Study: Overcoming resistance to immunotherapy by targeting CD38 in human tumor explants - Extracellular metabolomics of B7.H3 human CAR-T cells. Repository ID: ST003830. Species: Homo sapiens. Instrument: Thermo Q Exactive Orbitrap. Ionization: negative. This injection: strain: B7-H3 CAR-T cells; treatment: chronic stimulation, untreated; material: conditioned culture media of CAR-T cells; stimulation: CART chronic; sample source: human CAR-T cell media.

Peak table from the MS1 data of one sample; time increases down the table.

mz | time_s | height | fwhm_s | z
236.962 | 504 | 2.8e5 | 6 | -
270.945 | 506 | 2.7e6 | 9 | -
272.943 | 506 | 2.5e6 | 10 | 1
96.969 | 506 | 2.2e6 | 5 | -
207.068 | 506 | 1.4e6 | 13 | -
284.048 | 506 | 1.3e6 | 9 | -
280.977 | 506 | 7.3e5 | 7 | -
282.975 | 506 | 6.3e5 | 6 | -
290.990 | 506 | 5.5e5 | 7 | -
226.938 | 506 | 5.3e5 | 12 | -
178.815 | 506 | 5.0e5 | 8 | -
247.994 | 506 | 4.9e5 | 7 | -
364.971 | 506 | 4.6e5 | 7 | -
288.992 | 506 | 4.1e5 | 10 | -
475.109 | 506 | 3.6e5 | 9 | -
206.071 | 506 | 3.4e5 | 12 | -
302.682 | 506 | 2.8e5 | 6 | -
268.929 | 506 | 2.6e5 | 7 | -
133.014 | 507 | 2.6e6 | 30 | -
354.108 | 507 | 2.3e6 | 7 | -
142.917 | 507 | 8.1e5 | 10 | -
260.943 | 507 | 7.8e5 | 8 | -
258.945 | 507 | 7.1e5 | 8 | -
224.940 | 507 | 5.2e5 | 9 | -
239.030 | 507 | 4.5e5 | 6 | -
304.680 | 507 | 4.1e5 | 7 | -
323.042 | 507 | 3.8e5 | 20 | -
248.945 | 507 | 3.6e5 | 5 | -
246.947 | 507 | 2.9e5 | 6 | -
134.894 | 508 | 2.1e6 | 15 | -
172.072 | 508 | 8.0e5 | 16 | -
144.030 | 508 | 5.9e5 | 18 | -
185.056 | 508 | 5.6e5 | 8 | -
122.072 | 508 | 3.6e5 | 7 | -
208.934 | 508 | 3.4e5 | 6 | -
109.040 | 508 | 3.0e5 | 16 | -
268.017 | 509 | 5.6e5 | 11 | -
333.069 | 509 | 4.4e5 | 5 | -
176.817 | 509 | 3.1e5 | 9 | -
208.985 | 509 | 2.7e5 | 7 | -
331.053 | 510 | 7.2e5 | 8 | -
334.991 | 510 | 6.3e5 | 5 | -
244.948 | 510 | 5.3e5 | 9 | -
244.966 | 510 | 3.8e5 | 8 | -
429.068 | 510 | 3.6e5 | 15 | -
317.108 | 510 | 3.3e5 | 13 | -
304.048 | 510 | 3.0e5 | 8 | -
269.013 | 511 | 2.3e6 | 11 | -
214.955 | 511 | 1.5e6 | 8 | -
216.953 | 511 | 1.5e6 | 8 | -
321.044 | 511 | 8.5e5 | 10 | -
238.007 | 511 | 8.4e5 | 9 | -
189.021 | 511 | 8.3e5 | 9 | -
245.125 | 511 | 8.1e5 | 14 | -
199.805 | 512 | 2.3e6 | 9 | -
349.038 | 512 | 1.9e6 | 7 | -
192.988 | 512 | 1.3e6 | 7 | -
164.836 | 512 | 1.2e6 | 9 | -
351.054 | 512 | 1.1e6 | 6 | -
277.037 | 512 | 1.1e6 | 14 | -
355.051 | 512 | 7.1e5 | 13 | -
194.985 | 512 | 6.5e5 | 7 | -
331.088 | 512 | 6.5e5 | 8 | -
242.950 | 512 | 6.1e5 | 9 | -
343.033 | 512 | 5.8e5 | 8 | -
345.103 | 512 | 5.6e5 | 18 | -
105.008 | 512 | 5.5e5 | 14 | -
299.061 | 514 | 2.9e6 | 8 | -
341.018 | 514 | 2.1e6 | 8 | -
163.030 | 514 | 1.6e6 | 9 | -
313.022 | 514 | 1.6e6 | 9 | -
266.998 | 514 | 1.3e6 | 15 | -
233.047 | 514 | 1.2e6 | 10 | -
203.036 | 514 | 1.1e6 | 8 | -
220.983 | 514 | 1.0e6 | 11 | -
369.012 | 514 | 1.0e6 | 9 | -
161.026 | 514 | 9.0e5 | 9 | -
317.031 | 514 | 8.4e5 | 18 | -
246.056 | 514 | 7.7e5 | 21 | -
222.980 | 514 | 5.8e5 | 9 | -
163.015 | 514 | 5.8e5 | 11 | -
222.998 | 514 | 5.0e5 | 8 | -
91.740 | 514 | 4.2e5 | 11 | -
163.080 | 514 | 3.7e5 | 10 | -
271.066 | 515 | 2.6e6 | 7 | -
262.061 | 515 | 2.3e6 | 8 | -
293.068 | 515 | 2.2e6 | 8 | -
247.026 | 515 | 9.9e5 | 8 | -
101.004 | 515 | 8.6e5 | 6 | -
298.020 | 515 | 6.0e5 | 10 | -
206.030 | 515 | 5.0e5 | 14 | -
76.763 | 515 | 4.7e5 | 8 | -
266.001 | 515 | 4.0e5 | 13 | -
315.092 | 516 | 1.9e6 | 7 | -
135.036 | 516 | 1.4e6 | 9 | -
386.089 | 516 | 1.2e6 | 8 | -
414.084 | 516 | 9.3e5 | 6 | -
233.077 | 516 | 9.2e5 | 17 | -
343.051 | 516 | 8.1e5 | 8 | -
290.056 | 516 | 7.3e5 | 7 | -
325.058 | 516 | 7.2e5 | 10 | -
132.868 | 516 | 7.1e5 | 38 | -
136.891 | 516 | 7.0e5 | 14 | -
165.050 | 516 | 6.4e5 | 8 | -
305.032 | 516 | 4.8e5 | 17 | -
371.028 | 516 | 4.6e5 | 9 | -
165.096 | 516 | 3.6e5 | 9 | -
134.865 | 516 | 3.5e5 | 17 | -
343.088 | 517 | 2.9e6 | 7 | -
531.136 | 517 | 1.6e6 | 5 | -
188.056 | 517 | 1.4e6 | 9 | -
447.061 | 517 | 1.4e6 | 5 | -
363.037 | 517 | 1.3e6 | 8 | -
185.009 | 517 | 1.2e6 | 9 | -
99.008 | 517 | 1.0e6 | 7 | -
497.111 | 517 | 9.9e5 | 6 | -
495.095 | 517 | 9.5e5 | 5 | -
503.141 | 517 | 8.9e5 | 5 | -
467.101 | 517 | 8.5e5 | 6 | -
449.074 | 517 | 8.1e5 | 7 | -
199.024 | 517 | 8.0e5 | 10 | -
477.068 | 517 | 7.2e5 | 6 | -
247.062 | 517 | 7.1e5 | 6 | -
187.041 | 517 | 4.4e5 | 6 | -
489.815 | 517 | 4.0e5 | 13 | -
262.056 | 518 | 2.8e6 | 8 | -
189.040 | 518 | 1.9e6 | 11 | -
245.043 | 518 | 1.5e6 | 7 | -
369.121 | 518 | 1.4e6 | 8 | -
493.100 | 518 | 1.1e6 | 5 | -
511.127 | 518 | 9.0e5 | 7 | -
243.050 | 518 | 8.4e5 | 6 | -
291.065 | 518 | 8.3e5 | 6 | -
213.051 | 518 | 7.5e5 | 6 | -
449.028 | 518 | 5.0e5 | 6 | -
362.041 | 518 | 3.1e5 | 8 | -
102.027 | 518 | 2.8e5 | 15 | -
275.053 | 519 | 1.7e6 | 15 | -
471.078 | 519 | 1.0e6 | 8 | -
539.122 | 519 | 9.9e5 | 6 | -
405.079 | 519 | 7.5e5 | 6 | -
447.031 | 519 | 7.3e5 | 5 | -
200.020 | 519 | 7.1e5 | 9 | -
307.083 | 519 | 6.3e5 | 10 | -
203.103 | 519 | 5.6e5 | 7 | -
470.082 | 519 | 5.5e5 | 7 | -
244.046 | 519 | 4.5e5 | 8 | -
226.012 | 519 | 4.2e5 | 8 | -
94.925 | 520 | 2.0e6 | 31 | -
318.010 | 520 | 1.6e6 | 10 | -
245.077 | 520 | 1.5e6 | 9 | -
507.054 | 520 | 1.0e6 | 8 | -
216.050 | 520 | 7.6e5 | 13 | -
286.911 | 520 | 6.7e5 | 8 | -
263.040 | 520 | 5.4e5 | 15 | -
190.071 | 520 | 4.7e5 | 7 | -
284.124 | 520 | 4.3e5 | 6 | -
261.072 | 522 | 2.4e6 | 10 | 1
282.033 | 522 | 1.3e6 | 18 | -
217.082 | 522 | 9.4e5 | 11 | -
292.066 | 522 | 3.8e5 | 6 | -
130.889 | 523 | 1.6e6 | 11 | -
128.892 | 523 | 1.4e6 | 10 | -
309.045 | 523 | 1.0e6 | 10 | -
228.064 | 523 | 9.5e5 | 15 | -
292.103 | 523 | 7.5e5 | 8 | -
132.886 | 523 | 7.0e5 | 9 | -
210.932 | 524 | 7.4e5 | 15 | -
95.014 | 524 | 3.3e5 | 7 | -
326.064 | 525 | 1.9e6 | 11 | -
145.006 | 525 | 1.3e6 | 8 | -
127.998 | 525 | 4.2e5 | 8 | -
395.095 | 525 | 4.2e5 | 7 | -
277.050 | 525 | 4.2e5 | 10 | -
235.040 | 525 | 3.1e5 | 6 | -
126.998 | 525 | 2.9e5 | 9 | -
174.045 | 526 | 2.0e6 | 13 | -
332.067 | 526 | 1.4e6 | 8 | -
222.991 | 526 | 1.1e6 | 8 | -
361.006 | 526 | 9.6e5 | 17 | -
144.967 | 526 | 8.2e5 | 10 | -
291.035 | 527 | 1.2e6 | 6 | -
285.025 | 527 | 1.2e6 | 17 | -
128.030 | 527 | 9.2e5 | 16 | -
182.045 | 527 | 5.4e5 | 7 | -
162.842 | 527 | 4.6e5 | 8 | -
199.019 | 528 | 1.8e6 | 21 | -
208.934 | 528 | 1.7e6 | 16 | -
217.014 | 528 | 8.7e5 | 11 | -
198.982 | 528 | 8.5e5 | 9 | -
91.028 | 528 | 4.6e5 | 14 | -
128.042 | 530 | 5.3e5 | 11 | -
402.085 | 530 | 4.7e5 | 17 | -
140.035 | 530 | 4.4e5 | 11 | -
196.985 | 531 | 2.9e6 | 10 | -
112.999 | 531 | 2.5e6 | 15 | -
129.055 | 531 | 2.3e6 | 21 | -
128.030 | 531 | 1.4e6 | 15 | -
103.999 | 531 | 7.1e5 | 6 | -
138.019 | 531 | 5.1e5 | 17 | -
218.039 | 531 | 4.9e5 | 16 | -
91.740 | 531 | 4.3e5 | 24 | -
158.082 | 532 | 2.2e6 | 18 | -
88.004 | 532 | 2.2e6 | 24 | -
192.066 | 532 | 1.8e6 | 17 | -
187.024 | 532 | 1.4e6 | 10 | -
215.009 | 532 | 1.2e6 | 6 | -
178.051 | 532 | 1.0e6 | 22 | -
275.040 | 532 | 9.9e5 | 18 | -
125.001 | 532 | 9.5e5 | 22 | -
178.975 | 532 | 6.6e5 | 10 | -
164.012 | 533 | 2.9e6 | 15 | -
242.051 | 533 | 2.7e6 | 9 | -
263.096 | 533 | 1.4e6 | 19 | -
151.026 | 533 | 1.3e6 | 19 | -
112.015 | 533 | 1.1e6 | 10 | -
234.061 | 533 | 1.1e6 | 27 | -
280.049 | 533 | 1.0e6 | 10 | -
116.035 | 533 | 9.8e5 | 17 | -
391.032 | 533 | 9.8e5 | 8 | -
110.072 | 533 | 9.6e5 | 10 | -
173.045 | 533 | 9.4e5 | 11 | -
166.009 | 533 | 9.4e5 | 15 | -
183.006 | 533 | 9.2e5 | 16 | -
74.025 | 533 | 8.8e5 | 10 | -
160.025 | 533 | 8.7e5 | 23 | -
291.083 | 533 | 8.3e5 | 18 | -
306.100 | 533 | 7.6e5 | 7 | -
216.944 | 533 | 7.2e5 | 10 | -
114.019 | 533 | 6.9e5 | 22 | -
146.045 | 533 | 5.5e5 | 18 | -
115.040 | 533 | 5.0e5 | 23 | -
162.839 | 534 | 2.4e6 | 10 | -
305.051 | 534 | 1.7e6 | 29 | -
229.082 | 534 | 1.6e6 | 10 | -
166.038 | 534 | 1.4e6 | 8 | -
212.020 | 534 | 1.4e6 | 9 | -
217.015 | 534 | 1.4e6 | 11 | -
72.943 | 534 | 1.4e6 | 11 | -
214.049 | 534 | 1.4e6 | 22 | -
155.059 | 534 | 1.2e6 | 9 | -
142.051 | 534 | 1.2e6 | 21 | -
70.946 | 534 | 1.0e6 | 14 | -
233.043 | 534 | 9.5e5 | 17 | -
241.029 | 534 | 9.3e5 | 11 | -
857.852 | 534 | 8.2e5 | 15 | -
218.103 | 534 | 7.9e5 | 8 | -
217.117 | 534 | 6.5e5 | 18 | -
153.030 | 534 | 5.2e5 | 19 | -
74.940 | 534 | 3.4e5 | 14 | -
217.020 | 535 | 2.5e6 | 21 | -
123.061 | 535 | 1.8e6 | 8 | -
291.071 | 535 | 1.5e6 | 15 | -
801.834 | 535 | 1.3e6 | 11 | 2
334.125 | 535 | 9.6e5 | 9 | -
134.894 | 535 | 9.0e5 | 7 | -
237.124 | 535 | 8.7e5 | 29 | -
363.093 | 535 | 5.9e5 | 10 | -
183.029 | 535 | 5.6e5 | 9 | -
162.070 | 535 | 5.6e5 | 9 | -
369.110 | 537 | 1.9e6 | 22 | -
439.148 | 537 | 1.8e6 | 10 | -
176.056 | 537 | 1.5e6 | 8 | -
237.061 | 537 | 1.2e6 | 10 | -
194.049 | 537 | 1.2e6 | 9 | -
534.217 | 537 | 9.1e5 | 14 | -
139.051 | 537 | 7.6e5 | 18 | -
154.998 | 537 | 7.2e5 | 21 | -
371.082 | 537 | 7.0e5 | 6 | -
144.066 | 537 | 6.3e5 | 34 | -
84.951 | 537 | 6.2e5 | 14 | -
271.070 | 537 | 6.2e5 | 10 | -
298.114 | 537 | 6.2e5 | 16 | -
228.993 | 538 | 2.3e6 | 11 | -
215.015 | 538 | 2.0e6 | 21 | -
391.087 | 538 | 1.9e6 | 11 | -
403.081 | 538 | 1.6e6 | 24 | -
215.055 | 538 | 1.4e6 | 8 | -
162.077 | 538 | 1.1e6 | 11 | -
179.019 | 538 | 9.3e5 | 15 | -
159.066 | 538 | 7.3e5 | 11 | -
208.985 | 538 | 6.7e5 | 7 | -
323.061 | 539 | 2.9e6 | 26 | -
165.049 | 539 | 2.4e6 | 11 | -
82.954 | 539 | 2.2e6 | 15 | -
168.024 | 539 | 1.2e6 | 9 | -
279.071 | 539 | 1.1e6 | 18 | -
343.041 | 539 | 9.1e5 | 15 | -
102.019 | 539 | 7.1e5 | 19 | -
158.045 | 540 | 7.4e5 | 17 | -
320.007 | 540 | 4.7e5 | 8 | -
383.099 | 541 | 2.1e6 | 13 | -
331.088 | 541 | 1.5e6 | 7 | -
335.042 | 541 | 1.5e6 | 6 | -
364.056 | 541 | 1.3e6 | 10 | -
336.062 | 541 | 1.1e6 | 6 | -
316.026 | 541 | 1.0e6 | 15 | -
155.011 | 541 | 9.5e5 | 31 | -
202.072 | 541 | 7.2e5 | 14 | -
268.017 | 541 | 7.2e5 | 10 | -
227.114 | 542 | 2.8e6 | 11 | -
235.045 | 542 | 2.3e6 | 24 | -
345.104 | 542 | 1.7e6 | 9 | -
222.998 | 542 | 1.7e6 | 8 | -
195.810 | 542 | 1.5e6 | 11 | -
373.044 | 542 | 1.4e6 | 5 | -
368.088 | 542 | 1.2e6 | 6 | -
387.059 | 542 | 9.4e5 | 9 | -
320.062 | 542 | 8.9e5 | 29 | -
191.036 | 542 | 8.8e5 | 9 | -
122.061 | 542 | 7.6e5 | 8 | -
366.072 | 542 | 6.3e5 | 24 | -
532.155 | 543 | 2.2e6 | 10 | -
527.122 | 543 | 2.1e6 | 8 | -
309.062 | 543 | 1.7e6 | 9 | -
84.009 | 543 | 1.4e6 | 23 | -
164.983 | 543 | 1.2e6 | 9 | -
526.125 | 543 | 7.9e5 | 8 | -
172.061 | 543 | 7.2e5 | 14 | -
215.118 | 543 | 5.5e5 | 11 | -
151.051 | 543 | 5.3e5 | 16 | -
207.050 | 543 | 4.9e5 | 14 | -
148.043 | 543 | 4.3e5 | 14 | -
170.045 | 543 | 3.6e5 | 13 | -
307.114 | 545 | 2.6e6 | 13 | 1
310.114 | 545 | 2.3e6 | 9 | -
197.807 | 545 | 1.8e6 | 15 | -
268.103 | 545 | 1.6e6 | 10 | -
181.071 | 545 | 1.3e6 | 16 | -
199.804 | 545 | 1.2e6 | 11 | -
159.030 | 545 | 1.1e6 | 26 | -
155.035 | 545 | 7.1e5 | 26 | -
211.082 | 545 | 4.4e5 | 8 | -
88.274 | 545 | 4.3e5 | 8 | -
540.141 | 546 | 2.0e6 | 15 | -
112.051 | 546 | 1.5e6 | 15 | -
164.071 | 546 | 1.3e6 | 21 | -
176.071 | 546 | 1.0e6 | 25 | -
255.071 | 546 | 6.7e5 | 8 | -
371.099 | 546 | 6.6e5 | 7 | -
233.043 | 546 | 4.9e5 | 9 | -
165.017 | 546 | 4.3e5 | 6 | -
431.067 | 546 | 4.2e5 | 17 | -
140.035 | 546 | 4.2e5 | 15 | -
168.066 | 546 | 3.0e5 | 19 | -
83.014 | 547 | 2.4e6 | 7 | -
449.076 | 547 | 1.5e6 | 8 | -
249.024 | 547 | 1.5e6 | 15 | -
141.019 | 547 | 1.1e6 | 21 | -
317.024 | 547 | 1.0e6 | 13 | -
135.045 | 547 | 8.8e5 | 14 | -
225.061 | 547 | 7.8e5 | 10 | -
457.062 | 547 | 7.7e5 | 11 | -
381.084 | 547 | 7.4e5 | 15 | -
91.028 | 547 | 6.5e5 | 16 | -
180.066 | 547 | 5.5e5 | 13 | -
193.035 | 547 | 5.4e5 | 9 | -
116.972 | 547 | 4.1e5 | 10 | -
134.894 | 547 | 4.0e5 | 10 | -
483.091 | 547 | 3.5e5 | 9 | -
107.035 | 547 | 3.4e5 | 7 | -
493.100 | 548 | 2.1e6 | 13 | 1
335.061 | 548 | 1.4e6 | 14 | -
330.051 | 548 | 1.2e6 | 14 | -
293.051 | 548 | 1.1e6 | 19 | -
151.984 | 548 | 1.0e6 | 15 | -
96.977 | 548 | 9.2e5 | 16 | -
425.062 | 548 | 8.3e5 | 13 | -
492.103 | 548 | 6.6e5 | 7 | -
217.040 | 548 | 6.0e5 | 8 | -
341.108 | 548 | 5.4e5 | 7 | -
299.097 | 548 | 5.2e5 | 9 | -
351.092 | 548 | 4.8e5 | 11 | -
158.046 | 548 | 4.1e5 | 10 | -
405.080 | 548 | 3.9e5 | 11 | -
365.072 | 548 | 3.3e5 | 11 | -
162.055 | 548 | 3.1e5 | 13 | -
97.029 | 549 | 1.4e6 | 22 | -
72.993 | 549 | 1.2e6 | 11 | -
264.072 | 549 | 1.2e6 | 16 | -
148.991 | 549 | 9.7e5 | 11 | -
453.105 | 549 | 7.3e5 | 13 | -
321.003 | 549 | 5.7e5 | 6 | -
287.057 | 549 | 3.6e5 | 11 | -
150.056 | 549 | 3.6e5 | 21 | -
265.056 | 550 | 2.8e6 | 11 | -
293.009 | 550 | 1.7e6 | 11 | -
73.029 | 550 | 1.5e6 | 18 | -
177.040 | 550 | 8.5e5 | 15 | -
153.016 | 550 | 8.0e5 | 10 | -
385.115 | 550 | 7.0e5 | 17 | -
455.084 | 550 | 5.3e5 | 9 | -
239.022 | 550 | 4.7e5 | 9 | -
81.034 | 550 | 3.4e5 | 11 | -
166.051 | 550 | 3.4e5 | 16 | -
89.027 | 551 | 5.7e5 | 9 | -
221.012 | 551 | 4.4e5 | 15 | -
292.066 | 551 | 2.7e5 | 11 | -
283.029 | 553 | 2.9e6 | 23 | -
546.171 | 553 | 1.1e6 | 14 | -
